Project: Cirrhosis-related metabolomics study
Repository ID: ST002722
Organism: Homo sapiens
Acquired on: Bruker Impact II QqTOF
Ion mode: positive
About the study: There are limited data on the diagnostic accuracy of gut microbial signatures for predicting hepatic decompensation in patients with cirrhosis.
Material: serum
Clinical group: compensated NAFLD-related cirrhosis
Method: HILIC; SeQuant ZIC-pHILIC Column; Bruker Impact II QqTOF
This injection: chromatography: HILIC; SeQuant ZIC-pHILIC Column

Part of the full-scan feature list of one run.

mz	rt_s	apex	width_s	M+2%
683.694	177	1.2e3	12	-
683.489	177	1.2e3	47	-
716.311	177	1.1e3	44	-
675.284	177	1.1e3	24	-
686.694	177	1.0e3	32	-
113.064	177	9.0e2	24	-
301.125	180	2.3e3	21	-
763.543	180	2.0e3	27	-
201.166	180	2.0e3	12	-
140.112	180	1.7e3	12	-
710.506	180	1.5e3	104	-
722.117	180	1.5e3	47	-
725.111	180	1.2e3	18	-
876.617	180	1.0e3	18	-
648.468	180	9.4e2	12	-
807.318	180	8.7e2	38	-
851.553	183	1.7e3	32	-
734.516	183	1.7e3	80	-
357.286	183	1.6e3	35	-
722.520	183	1.4e3	23	-
677.887	183	1.1e3	38	-
842.848	183	1.1e3	23	-
821.835	183	1.1e3	50	-
825.333	183	1.0e3	50	-
701.994	183	8.5e2	20	-
132.107	186	2.0e3	101	-
100.080	186	1.0e3	15	-
783.760	186	9.9e2	41	-
687.293	186	9.7e2	26	-
349.207	186	9.4e2	15	-
738.925	186	9.0e2	26	-
190.091	189	1.7e3	18	-
213.118	189	1.7e3	15	-
364.203	189	1.0e3	24	-
886.622	189	9.8e2	47	-
749.515	189	9.0e2	21	-
192.110	192	2.0e3	15	-
854.585	192	1.5e3	50	-
246.086	192	1.3e3	26	-
155.112	192	1.3e3	24	-
712.515	192	1.3e3	32	-
707.106	192	1.2e3	44	-
727.721	195	1.9e3	118	-
405.220	195	1.7e3	27	-
853.568	195	1.4e3	33	-
682.488	195	1.3e3	56	-
391.220	195	1.2e3	23	-
777.801	195	7.9e2	18	-
829.570	198	2.3e3	18	-
680.487	198	2.0e3	92	-
125.076	198	1.5e3	86	-
707.308	198	1.4e3	38	-
361.231	198	1.3e3	32	-
807.069	201	1.4e3	92	-
750.533	201	1.4e3	68	-
791.764	201	1.2e3	30	-
854.353	201	1.0e3	29	-
857.599	201	9.9e2	18	-
881.608	201	9.3e2	26	-
315.141	204	1.6e3	32	-
828.578	204	1.3e3	24	-
785.761	204	1.2e3	29	-
130.091	204	1.0e3	38	-
774.049	204	7.5e2	12	-
187.148	207	1.9e3	18	-
725.445	207	1.4e3	21	-
169.103	207	1.1e3	15	-
709.002	207	9.2e2	35	-
806.822	207	8.6e2	21	-
799.814	207	8.4e2	33	-
871.611	207	7.8e2	21	-
630.391	210	1.7e3	21	-
741.932	210	1.4e3	36	-
217.150	210	1.2e3	36	-
704.101	210	8.5e2	21	-
767.041	210	7.2e2	18	-
791.395	213	1.8e3	27	-
774.153	213	1.6e3	101	-
769.410	213	1.3e3	30	-
912.648	213	1.2e3	15	-
820.984	213	1.1e3	24	-
847.102	213	1.1e3	32	-
174.118	213	1.0e3	12	-
861.865	213	9.7e2	32	-
817.826	213	9.1e2	21	-
850.853	213	8.9e2	32	-
909.637	213	8.6e2	38	-
188.134	215	2.4e3	21	-
713.111	215	1.5e3	107	-
122.101	215	1.3e3	95	-
712.911	215	1.1e3	42	-
868.866	215	1.0e3	18	-
771.048	215	9.4e2	41	-
753.032	215	9.4e2	41	-
823.784	215	8.9e2	21	-
131.123	218	2.4e3	101	-
750.737	218	1.4e3	98	-
695.894	218	1.2e3	30	-
762.345	218	1.1e3	44	-
710.703	218	1.1e3	39	-
760.037	218	8.1e2	21	-
678.285	218	7.8e2	38	-
765.745	221	2.0e3	110	-
701.502	221	1.7e3	45	-
727.918	221	1.5e3	115	-
728.119	221	1.5e3	104	-
739.925	221	1.4e3	50	-
719.315	221	1.3e3	39	-
251.156	221	1.2e3	24	-
760.344	221	1.2e3	50	-
733.692	221	1.1e3	24	-
687.091	221	1.1e3	15	-
854.105	221	1.0e3	24	-
822.079	221	1.0e3	18	-
250.995	221	1.0e3	27	-
760.143	224	1.7e3	92	-
857.606	224	1.2e3	18	-
798.363	224	1.1e3	27	-
461.275	224	1.1e3	24	-
677.483	224	9.5e2	33	-
785.962	227	2.1e3	95	-
748.336	227	2.1e3	130	-
782.959	227	1.7e3	112	-
724.918	227	1.6e3	107	-
818.777	227	1.3e3	53	-
680.154	227	1.3e3	36	-
856.610	227	1.2e3	33	-
769.348	227	1.1e3	21	-
684.294	227	1.0e3	50	-
689.696	227	9.8e2	24	-
778.149	227	8.0e2	12	-
459.258	230	2.4e3	56	-
111.060	230	2.2e3	39	-
768.947	230	2.2e3	59	-
756.942	230	2.0e3	71	-
745.728	230	2.0e3	107	-
753.938	230	2.0e3	98	-
724.518	230	1.8e3	98	-
725.116	230	1.7e3	68	-
454.300	230	1.7e3	74	-
730.921	230	1.6e3	118	-
731.121	230	1.6e3	92	-
690.489	230	1.5e3	56	-
687.488	230	1.5e3	115	-
722.113	230	1.4e3	59	-
772.543	230	1.4e3	15	-
785.759	230	1.2e3	39	-
796.562	230	1.1e3	18	-
723.852	230	9.5e2	30	-
670.480	230	9.3e2	36	-
476.285	233	2.2e3	74	-
783.357	233	2.1e3	65	-
759.940	233	2.1e3	74	-
818.580	233	1.9e3	59	-
754.336	233	1.9e3	98	-
707.505	233	1.7e3	110	-
771.350	233	1.7e3	127	-
716.309	233	1.6e3	27	-
246.159	233	1.5e3	15	-
821.387	233	1.4e3	39	-
707.321	233	1.2e3	27	-
697.331	233	1.2e3	51	-
768.149	233	1.0e3	15	-
701.901	233	8.6e2	42	-
601.343	236	2.2e3	42	-
763.537	236	1.9e3	65	-
739.725	236	1.7e3	62	-
191.170	236	1.6e3	110	-
694.492	236	1.6e3	24	-
716.682	236	1.6e3	42	-
839.192	236	1.4e3	42	-
751.342	236	1.4e3	27	-
862.416	236	1.3e3	18	-
828.588	236	1.3e3	53	-
734.124	236	1.3e3	62	-
581.248	236	1.2e3	50	-
342.220	236	1.1e3	39	-
694.664	236	1.1e3	21	-
718.511	236	1.1e3	36	-
704.342	236	1.0e3	36	-
699.995	236	9.7e2	30	-
771.750	239	2.3e3	86	-
742.729	239	1.7e3	56	-
583.333	239	1.4e3	30	-
721.350	239	1.4e3	53	-
814.569	239	1.3e3	21	-
753.368	239	1.2e3	18	-
733.855	239	1.2e3	42	-
699.832	239	1.2e3	39	-
714.178	239	1.1e3	39	-
663.474	239	1.1e3	50	-
886.878	239	9.8e2	39	-
894.132	239	9.4e2	56	-
789.557	242	2.2e3	95	-
774.749	242	2.0e3	59	-
730.723	242	2.0e3	115	-
751.334	242	2.0e3	74	-
794.966	242	1.9e3	74	-
829.586	242	1.8e3	56	-
731.518	242	1.5e3	89	-
